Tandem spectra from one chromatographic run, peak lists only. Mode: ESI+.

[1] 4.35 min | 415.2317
227.129 = 100, 181.049 = 65, 341.221 = 63, 209.153 = 58, 229.140 = 56, 296.168 = 55, 107.086 = 53, 244.116 = 52, 147.038 = 52, 173.061 = 52, 267.088 = 50, 189.099 = 48, 247.085 = 46, 191.073 = 45

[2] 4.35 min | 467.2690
467.271 = 100, 465.246 = 76, 225.116 = 18, 408.240 = 15, 334.218 = 15, 239.081 = 15, 464.326 = 15, 153.058 = 14, 294.213 = 14, 121.043 = 14, 171.120 = 14, 109.065 = 14, 179.094 = 14, 249.143 = 14

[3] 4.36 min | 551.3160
551.321 = 100, 549.302 = 55, 184.076 = 39, 549.367 = 32, 393.222 = 23, 161.062 = 17, 365.194 = 15, 227.160 = 14, 247.182 = 14, 404.249 = 14, 267.121 = 13, 193.118 = 12, 256.201 = 12, 351.168 = 12

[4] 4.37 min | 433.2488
161.058 = 100, 415.235 = 98, 246.150 = 96, 209.086 = 92, 295.171 = 92, 416.238 = 91, 97.101 = 84, 241.145 = 81, 431.249 = 77, 227.128 = 72, 415.285 = 70, 245.134 = 68, 189.115 = 66, 397.233 = 62

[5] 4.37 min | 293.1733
293.171 = 100, 183.100 = 49, 277.220 = 25, 217.172 = 23, 134.072 = 21, 111.078 = 20, 181.089 = 18, 237.184 = 17, 273.181 = 17, 235.134 = 16, 215.094 = 16, 179.113 = 15, 275.197 = 14, 151.072 = 14

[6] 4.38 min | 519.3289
519.331 = 100, 517.278 = 33, 517.313 = 26, 517.337 = 23, 173.141 = 15, 333.158 = 14, 503.330 = 13, 501.284 = 12, 235.134 = 11, 257.197 = 11, 227.125 = 11, 372.210 = 11, 195.099 = 10, 405.217 = 10

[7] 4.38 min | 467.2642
467.266 = 100, 465.241 = 68, 99.044 = 27, 267.124 = 14, 449.299 = 13, 211.138 = 12, 317.095 = 12, 264.128 = 12, 325.164 = 12, 375.174 = 12, 123.043 = 11, 233.117 = 11, 435.295 = 11, 190.049 = 11

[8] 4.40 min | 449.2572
449.252 = 100, 447.230 = 50, 249.149 = 18, 267.165 = 17, 139.113 = 17, 175.113 = 15, 233.077 = 15, 447.294 = 14, 275.131 = 12, 233.153 = 11, 266.187 = 11, 155.108 = 10, 191.065 = 10, 432.248 = 9

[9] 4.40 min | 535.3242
535.325 = 100, 533.305 = 33, 309.159 = 15, 517.296 = 12, 478.231 = 9, 379.218 = 9, 291.166 = 8, 347.213 = 8, 219.144 = 8, 518.305 = 8, 245.147 = 8, 351.225 = 8, 533.219 = 8, 251.120 = 7

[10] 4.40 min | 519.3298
519.327 = 100, 517.315 = 38, 303.173 = 17, 464.342 = 15, 97.068 = 13, 313.223 = 12, 363.264 = 12, 251.137 = 12, 485.287 = 11, 178.057 = 11, 279.088 = 10, 262.174 = 10, 249.105 = 10, 439.250 = 10

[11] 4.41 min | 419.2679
417.258 = 100, 417.222 = 82, 181.051 = 57, 125.064 = 53, 146.059 = 53, 336.238 = 53, 369.130 = 52, 161.065 = 47, 189.117 = 45, 193.204 = 45, 109.103 = 42, 187.082 = 40, 386.033 = 40, 124.079 = 39

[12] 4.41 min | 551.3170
551.325 = 100, 549.305 = 52, 549.374 = 40, 359.148 = 32, 184.068 = 29, 335.176 = 22, 291.153 = 20, 548.354 = 16, 394.267 = 14, 171.116 = 14, 305.092 = 14, 534.315 = 13, 516.294 = 13, 447.289 = 13

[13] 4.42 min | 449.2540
449.256 = 100, 447.238 = 19, 139.053 = 14, 156.077 = 13, 307.148 = 12, 393.233 = 11, 193.122 = 11, 157.086 = 10, 431.260 = 10, 447.299 = 9, 278.184 = 8, 249.150 = 7, 416.176 = 7, 333.199 = 7

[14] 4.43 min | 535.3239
535.325 = 100, 533.304 = 37, 419.241 = 15, 515.294 = 12, 309.174 = 11, 249.163 = 8, 207.137 = 8, 145.105 = 8, 293.179 = 8, 327.161 = 8, 517.336 = 8, 291.200 = 8, 310.165 = 8, 295.089 = 7

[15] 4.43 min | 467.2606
465.250 = 100, 467.263 = 72, 165.089 = 24, 166.064 = 23, 161.102 = 16, 172.110 = 16, 407.243 = 15, 427.204 = 15, 211.097 = 15, 455.265 = 15, 167.077 = 15, 251.125 = 15, 279.129 = 15, 99.047 = 14

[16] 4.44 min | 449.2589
449.255 = 100, 447.240 = 17, 156.082 = 13, 335.179 = 9, 307.149 = 7, 193.117 = 7, 431.247 = 6, 447.197 = 6, 240.185 = 5, 447.296 = 5, 247.142 = 4, 178.109 = 4, 184.087 = 4, 158.088 = 4

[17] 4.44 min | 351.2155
351.212 = 100, 349.199 = 22, 305.228 = 9, 326.179 = 9, 125.095 = 8, 161.093 = 8, 331.162 = 8, 257.067 = 8, 179.071 = 7, 282.127 = 7, 265.149 = 7, 206.049 = 7, 317.170 = 7, 277.268 = 7

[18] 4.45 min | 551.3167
549.300 = 100, 551.308 = 74, 335.182 = 33, 549.379 = 32, 245.138 = 25, 308.232 = 21, 418.230 = 21, 313.108 = 19, 167.116 = 18, 253.109 = 18, 252.131 = 16, 262.221 = 16, 419.200 = 15, 149.065 = 14

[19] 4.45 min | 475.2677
475.266 = 100, 457.248 = 29, 473.260 = 29, 191.107 = 27, 458.266 = 25, 301.170 = 23, 185.039 = 22, 123.041 = 21, 225.089 = 20, 439.243 = 20, 457.293 = 20, 317.171 = 20, 443.263 = 19, 133.108 = 18

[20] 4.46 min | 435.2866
433.259 = 100, 255.232 = 81, 252.078 = 22, 156.077 = 21, 167.073 = 21, 137.147 = 20, 181.052 = 18, 250.148 = 17, 397.218 = 17, 238.219 = 16, 249.149 = 16, 235.124 = 16, 163.063 = 16, 135.116 = 15

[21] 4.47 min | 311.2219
293.210 = 100, 311.224 = 78, 139.112 = 46, 277.212 = 45, 294.217 = 45, 275.205 = 43, 309.213 = 38, 199.095 = 38, 137.100 = 35, 309.171 = 34, 111.113 = 33, 95.090 = 31, 292.233 = 30, 99.082 = 30

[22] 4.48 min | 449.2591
449.257 = 100, 447.278 = 19, 431.252 = 13, 209.085 = 12, 351.230 = 12, 137.060 = 9, 139.055 = 8, 285.118 = 8, 99.086 = 8, 91.056 = 8, 395.238 = 8, 165.096 = 7, 167.080 = 7, 433.257 = 7

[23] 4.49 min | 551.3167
549.299 = 100, 551.321 = 90, 549.374 = 53, 184.073 = 44, 335.183 = 24, 290.207 = 16, 508.984 = 15, 293.219 = 15, 123.043 = 13, 277.141 = 12, 297.199 = 12, 188.103 = 12, 319.182 = 12, 178.094 = 12

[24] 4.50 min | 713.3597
261.060 = 100, 711.391 = 63, 383.278 = 38, 127.047 = 35, 279.079 = 35, 180.080 = 34, 327.179 = 33, 441.118 = 32, 255.115 = 31, 175.114 = 30, 177.053 = 30, 423.120 = 30, 242.114 = 29, 249.077 = 28

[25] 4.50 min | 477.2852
475.269 = 100, 477.286 = 79, 475.228 = 27, 169.121 = 26, 135.079 = 22, 245.140 = 21, 235.091 = 16, 359.098 = 16, 177.058 = 15, 205.119 = 15, 462.324 = 15, 259.165 = 15, 461.290 = 14, 167.106 = 14

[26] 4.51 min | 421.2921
421.294 = 100, 419.241 = 22, 419.280 = 21, 403.276 = 9, 197.075 = 5, 255.153 = 5, 419.205 = 4, 419.347 = 4, 95.089 = 4, 143.115 = 3, 251.132 = 3, 388.222 = 3, 187.149 = 3, 180.983 = 3

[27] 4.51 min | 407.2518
407.248 = 100, 139.050 = 28, 405.222 = 23, 325.195 = 10, 169.125 = 9, 89.060 = 8, 250.060 = 8, 277.223 = 8, 387.192 = 8, 157.123 = 8, 275.192 = 8, 141.090 = 8, 376.225 = 7, 129.052 = 7

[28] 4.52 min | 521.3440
521.343 = 100, 519.326 = 80, 275.041 = 12, 183.137 = 12, 503.339 = 12, 295.134 = 11, 459.281 = 11, 169.121 = 11, 395.092 = 10, 187.158 = 10, 154.045 = 10, 249.175 = 10, 498.487 = 10, 335.262 = 10

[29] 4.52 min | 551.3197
551.315 = 100, 549.303 = 65, 335.175 = 27, 549.378 = 27, 115.967 = 14, 333.161 = 13, 281.171 = 13, 184.074 = 13, 435.279 = 13, 325.159 = 12, 183.112 = 11, 334.174 = 11, 123.083 = 10, 291.168 = 10

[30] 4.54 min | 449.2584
449.263 = 100, 431.255 = 15, 429.244 = 12, 191.104 = 11, 139.111 = 11, 245.136 = 8, 447.249 = 7, 403.250 = 6, 121.105 = 6, 433.269 = 6, 107.089 = 6, 110.076 = 5, 124.089 = 5, 241.149 = 5

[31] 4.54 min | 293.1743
293.171 = 100, 235.171 = 48, 125.097 = 48, 183.100 = 45, 235.129 = 44, 274.221 = 33, 179.111 = 30, 175.151 = 29, 275.199 = 28, 222.152 = 27, 278.102 = 25, 165.084 = 25, 123.083 = 24, 155.101 = 24

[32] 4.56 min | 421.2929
421.292 = 100, 419.273 = 18, 403.278 = 12, 419.204 = 5, 385.199 = 4, 123.082 = 4, 182.062 = 3, 261.143 = 3, 327.087 = 3, 190.088 = 3, 228.121 = 3, 153.093 = 3, 401.278 = 3, 182.117 = 3

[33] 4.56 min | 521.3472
521.342 = 100, 519.319 = 29, 519.301 = 27, 501.330 = 7, 265.135 = 6, 331.160 = 5, 453.301 = 5, 277.180 = 5, 499.008 = 5, 503.341 = 5, 211.161 = 5, 171.103 = 5, 248.130 = 5, 380.172 = 5

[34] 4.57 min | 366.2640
366.268 = 100, 348.256 = 37, 158.086 = 35, 307.236 = 33, 185.130 = 28, 170.083 = 28, 347.213 = 26, 127.113 = 26, 349.274 = 25, 167.111 = 24, 122.072 = 22, 165.132 = 22, 176.082 = 21, 209.149 = 20

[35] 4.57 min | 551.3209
551.316 = 100, 549.364 = 31, 549.301 = 30, 393.218 = 20, 548.364 = 18, 349.199 = 16, 173.145 = 13, 533.319 = 13, 291.156 = 13, 111.085 = 13, 249.151 = 13, 124.121 = 12, 97.060 = 12, 335.184 = 12

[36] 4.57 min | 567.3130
251.126 = 100, 567.313 = 79, 565.356 = 77, 565.304 = 61, 99.047 = 21, 564.336 = 20, 163.116 = 19, 204.070 = 17, 199.068 = 16, 233.112 = 15, 565.163 = 15, 337.099 = 15, 180.108 = 14, 347.216 = 14

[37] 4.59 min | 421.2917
240.233 = 100, 421.295 = 34, 419.239 = 27, 419.284 = 21, 233.114 = 10, 367.254 = 6, 130.053 = 5, 306.149 = 4, 109.070 = 4, 241.236 = 4, 145.109 = 4, 192.114 = 4, 99.086 = 4, 121.064 = 4

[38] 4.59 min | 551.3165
551.324 = 100, 549.308 = 71, 549.375 = 41, 309.161 = 15, 522.804 = 15, 284.253 = 14, 375.219 = 14, 433.214 = 14, 302.261 = 13, 205.118 = 13, 216.148 = 13, 265.136 = 13, 548.373 = 13, 305.103 = 12

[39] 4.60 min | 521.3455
521.348 = 100, 519.294 = 41, 519.332 = 41, 519.247 = 15, 480.474 = 13, 335.186 = 12, 139.110 = 11, 265.146 = 10, 161.057 = 10, 223.132 = 10, 325.212 = 10, 299.194 = 9, 150.969 = 8, 503.304 = 8

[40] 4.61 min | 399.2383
211.136 = 100, 399.239 = 82, 99.044 = 61, 189.112 = 31, 397.194 = 29, 223.134 = 25, 191.110 = 25, 83.089 = 24, 397.258 = 24, 97.106 = 24, 113.098 = 23, 151.118 = 23, 134.106 = 22, 152.124 = 21

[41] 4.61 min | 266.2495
266.252 = 100, 121.103 = 34, 108.085 = 29, 109.101 = 28, 187.106 = 24, 191.023 = 24, 217.104 = 23, 181.123 = 22, 203.139 = 22, 245.055 = 20, 237.094 = 18, 247.168 = 17, 249.171 = 11, 178.201 = 8

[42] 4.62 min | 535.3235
533.301 = 100, 535.318 = 92, 184.074 = 84, 518.323 = 43, 517.327 = 23, 477.284 = 20, 519.327 = 19, 280.164 = 18, 419.243 = 15, 247.136 = 14, 532.296 = 14, 377.201 = 13, 223.127 = 12, 175.125 = 12

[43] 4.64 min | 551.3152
549.305 = 100, 551.320 = 92, 549.375 = 90, 335.186 = 64, 294.194 = 27, 337.104 = 27, 245.073 = 20, 107.088 = 19, 462.254 = 19, 312.191 = 19, 249.149 = 18, 193.079 = 17, 309.161 = 16, 325.162 = 16

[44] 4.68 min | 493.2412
493.241 = 100, 249.111 = 11, 491.295 = 10, 305.141 = 9, 491.262 = 7, 250.112 = 7, 306.146 = 5, 161.098 = 5, 477.305 = 5, 173.133 = 4, 175.110 = 3, 165.133 = 3, 207.144 = 3, 231.139 = 3

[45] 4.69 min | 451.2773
449.248 = 100, 227.129 = 28, 233.225 = 18, 181.085 = 18, 175.112 = 17, 139.115 = 17, 99.049 = 17, 351.209 = 16, 349.214 = 15, 245.137 = 15, 261.150 = 15, 155.101 = 15, 136.089 = 15, 415.244 = 14

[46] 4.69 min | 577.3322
577.336 = 100, 575.312 = 60, 575.236 = 31, 337.104 = 26, 211.084 = 21, 392.243 = 20, 500.308 = 20, 276.162 = 19, 509.323 = 19, 361.204 = 19, 113.101 = 18, 119.090 = 18, 559.329 = 18, 493.264 = 18

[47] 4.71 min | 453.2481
451.272 = 100, 453.244 = 99, 451.310 = 32, 351.211 = 28, 203.175 = 26, 261.109 = 25, 347.273 = 24, 159.120 = 22, 177.130 = 22, 435.314 = 21, 249.107 = 20, 434.275 = 20, 291.159 = 19, 295.244 = 18

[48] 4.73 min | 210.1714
149.059 = 100, 107.085 = 18, 177.047 = 11

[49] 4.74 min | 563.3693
563.372 = 100, 561.334 = 39, 371.141 = 13, 445.254 = 12, 221.117 = 10, 493.365 = 10, 140.052 = 8, 517.309 = 8, 270.156 = 7, 191.109 = 7, 560.325 = 7, 235.160 = 7, 509.351 = 6, 251.160 = 6

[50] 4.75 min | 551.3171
551.314 = 100, 549.306 = 41, 335.180 = 38, 549.342 = 24, 251.125 = 23, 225.154 = 14, 377.193 = 13, 219.140 = 13, 204.121 = 12, 535.333 = 12, 121.103 = 11, 391.205 = 11, 309.168 = 11, 531.331 = 10

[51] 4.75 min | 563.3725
563.369 = 100, 561.340 = 30, 307.150 = 8, 371.149 = 7, 560.340 = 7, 337.222 = 7, 561.295 = 7, 227.129 = 7, 251.124 = 7, 99.044 = 7, 331.163 = 6, 447.280 = 6, 323.201 = 6, 397.219 = 6

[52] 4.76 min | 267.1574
267.158 = 100, 249.148 = 17, 109.064 = 11, 150.100 = 9, 250.066 = 9, 223.133 = 9, 184.077 = 8, 197.119 = 8, 222.180 = 7, 141.058 = 7, 191.150 = 6, 248.165 = 6, 251.207 = 6, 249.176 = 5

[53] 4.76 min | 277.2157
277.219 = 100, 258.098 = 40, 261.182 = 35, 175.112 = 31, 259.207 = 28, 133.106 = 27, 155.124 = 27, 151.115 = 26, 269.074 = 25, 217.201 = 23, 221.183 = 22, 177.163 = 21, 193.127 = 20, 233.135 = 20

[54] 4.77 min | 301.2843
240.233 = 100, 301.288 = 97, 153.098 = 18, 217.144 = 15, 285.192 = 14, 259.263 = 14, 191.102 = 13, 241.174 = 13, 261.111 = 13, 258.249 = 13, 210.181 = 13, 285.069 = 12, 241.239 = 12, 299.152 = 11

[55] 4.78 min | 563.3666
563.366 = 100, 561.340 = 39, 107.084 = 8, 421.254 = 8, 168.079 = 7, 229.140 = 7, 504.299 = 7, 447.274 = 7, 561.269 = 6, 117.096 = 6, 361.196 = 6, 547.331 = 5, 527.276 = 5, 243.168 = 5

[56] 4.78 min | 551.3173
551.320 = 100, 549.297 = 80, 549.354 = 46, 279.122 = 39, 153.090 = 35, 548.352 = 34, 290.275 = 33, 308.168 = 30, 333.168 = 29, 361.158 = 28, 123.046 = 28, 352.276 = 28, 493.298 = 28, 99.082 = 27

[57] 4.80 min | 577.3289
577.331 = 100, 575.349 = 57, 575.308 = 56, 377.230 = 30, 404.215 = 30, 417.261 = 30, 463.271 = 30, 574.331 = 27, 249.177 = 26, 559.366 = 26, 307.151 = 22, 249.107 = 21, 265.151 = 21, 539.354 = 20

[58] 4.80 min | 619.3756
619.373 = 100, 617.364 = 96, 99.045 = 25, 245.132 = 20, 307.156 = 18, 475.988 = 18, 227.135 = 18, 581.287 = 18, 311.945 = 17, 183.104 = 16, 323.217 = 16, 290.923 = 16, 602.378 = 15, 167.070 = 15

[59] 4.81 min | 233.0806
233.078 = 100, 129.991 = 10, 215.135 = 7

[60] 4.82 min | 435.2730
435.272 = 100, 433.253 = 46, 305.174 = 9, 335.186 = 9, 167.065 = 6, 393.149 = 5, 209.125 = 5, 327.172 = 5, 127.115 = 5, 291.160 = 5, 433.178 = 5, 155.111 = 5, 294.139 = 5, 179.101 = 5

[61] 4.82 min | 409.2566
392.246 = 100, 141.126 = 75, 373.242 = 73, 133.108 = 69, 193.123 = 69, 277.146 = 65, 153.091 = 64, 407.240 = 64, 210.119 = 62, 193.154 = 61, 162.130 = 59, 271.199 = 56, 277.222 = 56, 310.073 = 53

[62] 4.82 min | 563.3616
563.358 = 100, 561.342 = 65, 448.284 = 18, 446.272 = 18, 447.274 = 17, 445.252 = 16, 333.196 = 15, 405.263 = 13, 176.122 = 13, 459.277 = 13, 189.094 = 13, 166.129 = 12, 309.116 = 12, 361.240 = 12

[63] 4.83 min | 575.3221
575.317 = 100, 573.339 = 72, 245.141 = 42, 556.337 = 41, 330.224 = 35, 455.266 = 34, 291.193 = 33, 171.137 = 32, 143.106 = 30, 317.177 = 30, 349.211 = 30, 483.303 = 29, 95.087 = 27, 96.088 = 27

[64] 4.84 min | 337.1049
335.223 = 100, 337.109 = 93, 335.302 = 33, 335.177 = 14, 151.111 = 9, 266.111 = 8, 149.072 = 8, 101.021 = 8, 176.113 = 7, 189.129 = 6, 259.177 = 6, 239.181 = 6, 89.062 = 6, 310.141 = 6

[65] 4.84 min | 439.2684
439.273 = 100, 437.255 = 27, 309.077 = 17, 239.124 = 16, 202.133 = 15, 277.180 = 14, 153.091 = 14, 226.182 = 13, 217.162 = 13, 317.164 = 13, 345.175 = 12, 161.092 = 12, 163.114 = 12, 291.208 = 12

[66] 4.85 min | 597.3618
597.363 = 100, 595.345 = 63, 353.234 = 25, 362.296 = 12, 594.349 = 10, 126.100 = 9, 479.241 = 8, 391.247 = 8, 407.234 = 8, 135.115 = 8, 394.191 = 8, 295.156 = 7, 138.103 = 7, 278.184 = 7

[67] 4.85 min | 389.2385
389.240 = 100, 153.103 = 29, 369.280 = 28, 167.107 = 27, 149.092 = 25, 107.052 = 23, 95.088 = 22, 335.229 = 21, 245.135 = 21, 248.184 = 19, 365.187 = 19, 219.147 = 18, 184.074 = 18, 140.057 = 18

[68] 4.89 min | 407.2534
407.254 = 100, 389.244 = 22, 121.039 = 18, 405.228 = 7, 223.130 = 6, 405.269 = 5, 139.054 = 5, 290.179 = 4, 304.188 = 3, 133.107 = 3, 161.131 = 3, 392.241 = 3, 277.036 = 3, 363.168 = 3

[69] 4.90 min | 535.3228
535.320 = 100, 533.308 = 56, 184.074 = 43, 533.373 = 25, 393.219 = 20, 191.103 = 18, 335.224 = 14, 223.095 = 12, 259.136 = 11, 234.124 = 11, 291.158 = 11, 225.114 = 11, 532.307 = 10, 363.217 = 10

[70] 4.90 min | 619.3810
619.372 = 100, 617.370 = 44, 245.128 = 19, 335.212 = 17, 99.040 = 16, 209.145 = 16, 558.006 = 16, 601.371 = 16, 399.279 = 14, 183.100 = 14, 267.942 = 13, 319.215 = 13, 193.116 = 13, 210.155 = 12

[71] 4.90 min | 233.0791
215.117 = 100

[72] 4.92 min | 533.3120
533.315 = 100, 531.301 = 47, 184.074 = 24, 531.365 = 22, 200.156 = 18, 143.107 = 17, 517.308 = 13, 97.063 = 13, 279.198 = 12, 281.127 = 12, 184.103 = 12, 251.128 = 11, 391.214 = 11, 315.199 = 11

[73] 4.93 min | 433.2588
433.255 = 100, 431.261 = 71, 377.225 = 26, 314.176 = 21, 417.251 = 20, 171.059 = 19, 334.234 = 19, 293.181 = 18, 233.166 = 17, 233.122 = 17, 105.073 = 15, 95.081 = 15, 189.126 = 13, 292.113 = 13

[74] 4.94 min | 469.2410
469.237 = 100, 171.140 = 33, 467.263 = 31, 163.112 = 29, 197.139 = 28, 467.297 = 26, 259.172 = 26, 461.777 = 25, 453.337 = 23, 97.065 = 22, 197.078 = 21, 240.238 = 20, 141.130 = 19, 316.143 = 18

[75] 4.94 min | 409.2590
409.256 = 100, 279.162 = 11, 123.080 = 10, 160.124 = 10, 85.042 = 9, 233.110 = 8, 253.150 = 8, 385.128 = 8, 197.116 = 8, 391.222 = 8, 333.256 = 7, 305.249 = 7, 394.280 = 7, 185.118 = 6

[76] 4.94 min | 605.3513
603.387 = 100, 603.299 = 47, 197.096 = 35, 446.261 = 33, 361.165 = 30, 229.144 = 28, 225.127 = 25, 307.189 = 25, 444.259 = 25, 99.047 = 24, 251.126 = 24, 211.108 = 23, 241.136 = 22, 433.245 = 22

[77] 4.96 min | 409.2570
409.259 = 100, 407.237 = 34, 392.241 = 12, 109.097 = 12, 231.139 = 12, 177.124 = 10, 175.107 = 10, 344.143 = 10, 220.182 = 10, 309.081 = 9, 135.030 = 9, 203.142 = 9, 249.126 = 9, 191.114 = 8

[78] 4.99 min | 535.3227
535.324 = 100, 533.308 = 64, 533.369 = 23, 184.077 = 20, 193.126 = 18, 532.306 = 17, 105.074 = 15, 259.213 = 14, 261.115 = 13, 291.166 = 12, 145.064 = 11, 249.152 = 11, 437.308 = 11, 251.166 = 11

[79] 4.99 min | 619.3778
619.375 = 100, 617.355 = 35, 333.210 = 33, 333.177 = 31, 617.313 = 30, 540.010 = 27, 413.968 = 24, 207.106 = 24, 291.947 = 23, 558.009 = 23, 558.292 = 23, 477.980 = 22, 433.261 = 22, 331.963 = 20

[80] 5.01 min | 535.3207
535.320 = 100, 533.312 = 90, 184.074 = 32, 533.372 = 29, 532.296 = 18, 231.126 = 18, 309.176 = 14, 291.159 = 13, 276.131 = 13, 499.292 = 12, 435.281 = 12, 365.237 = 12, 175.108 = 12, 259.130 = 11

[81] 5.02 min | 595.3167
593.343 = 100, 592.319 = 54, 379.208 = 52, 575.370 = 51, 239.125 = 46, 369.244 = 44, 292.123 = 43, 153.061 = 42, 409.215 = 40, 431.239 = 38, 449.263 = 37, 177.058 = 35, 165.089 = 34, 227.178 = 34

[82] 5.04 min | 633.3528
633.350 = 100, 227.128 = 46, 631.413 = 41, 631.390 = 33, 445.254 = 32, 265.145 = 31, 189.111 = 28, 267.119 = 25, 171.140 = 25, 630.391 = 24, 290.215 = 23, 140.083 = 23, 335.195 = 23, 597.326 = 23

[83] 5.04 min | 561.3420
561.337 = 100, 559.340 = 40, 559.319 = 36, 489.307 = 34, 421.274 = 29, 531.352 = 25, 445.242 = 23, 541.353 = 22, 99.045 = 21, 195.060 = 21, 317.208 = 20, 427.159 = 19, 261.121 = 19, 125.094 = 19

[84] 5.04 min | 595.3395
593.363 = 100, 593.318 = 86, 521.291 = 68, 293.178 = 68, 193.122 = 67, 303.088 = 53, 173.140 = 46, 253.151 = 44, 301.183 = 44, 205.121 = 43, 389.171 = 42, 210.085 = 41, 215.150 = 41, 377.185 = 41

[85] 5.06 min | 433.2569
433.253 = 100, 415.274 = 20, 125.094 = 18, 431.227 = 16, 431.271 = 16, 210.123 = 15, 121.080 = 15, 273.171 = 14, 305.212 = 14, 169.155 = 13, 207.100 = 13, 309.171 = 13, 418.271 = 12, 416.247 = 11

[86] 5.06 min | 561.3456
561.341 = 100, 559.319 = 43, 559.282 = 30, 153.093 = 16, 107.048 = 16, 543.334 = 15, 213.141 = 13, 205.125 = 12, 387.248 = 12, 349.175 = 12, 361.203 = 12, 188.068 = 11, 447.286 = 11, 305.168 = 10

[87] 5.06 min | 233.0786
233.080 = 100, 200.102 = 10, 215.140 = 6

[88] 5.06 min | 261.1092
207.148 = 100, 167.075 = 74, 230.153 = 74, 124.085 = 52, 229.058 = 36, 245.165 = 13

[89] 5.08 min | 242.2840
126.104 = 100, 195.142 = 63, 149.098 = 62, 97.994 = 57, 161.099 = 53, 223.092 = 53, 189.161 = 43, 207.174 = 41, 231.074 = 39, 200.210 = 28, 199.962 = 18

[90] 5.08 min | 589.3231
589.329 = 100, 401.213 = 89, 587.371 = 82, 203.114 = 66, 571.318 = 59, 384.210 = 54, 402.222 = 52, 415.237 = 51, 207.105 = 45, 201.099 = 42, 268.164 = 41, 383.212 = 39, 189.100 = 38, 229.197 = 37

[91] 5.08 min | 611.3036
611.296 = 100, 161.131 = 27, 294.285 = 22, 437.206 = 21, 609.312 = 20, 478.246 = 19, 133.102 = 17, 213.115 = 16, 243.102 = 16, 609.381 = 16, 241.130 = 16, 351.236 = 16, 236.142 = 15, 175.132 = 14

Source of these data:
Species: Homo sapiens
Instrument: maXis
Preparation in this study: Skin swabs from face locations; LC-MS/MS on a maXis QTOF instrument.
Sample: time: day 1, 0 hours after first use; material: facial skin swab; treatment: Colgate facial cleanser
Study: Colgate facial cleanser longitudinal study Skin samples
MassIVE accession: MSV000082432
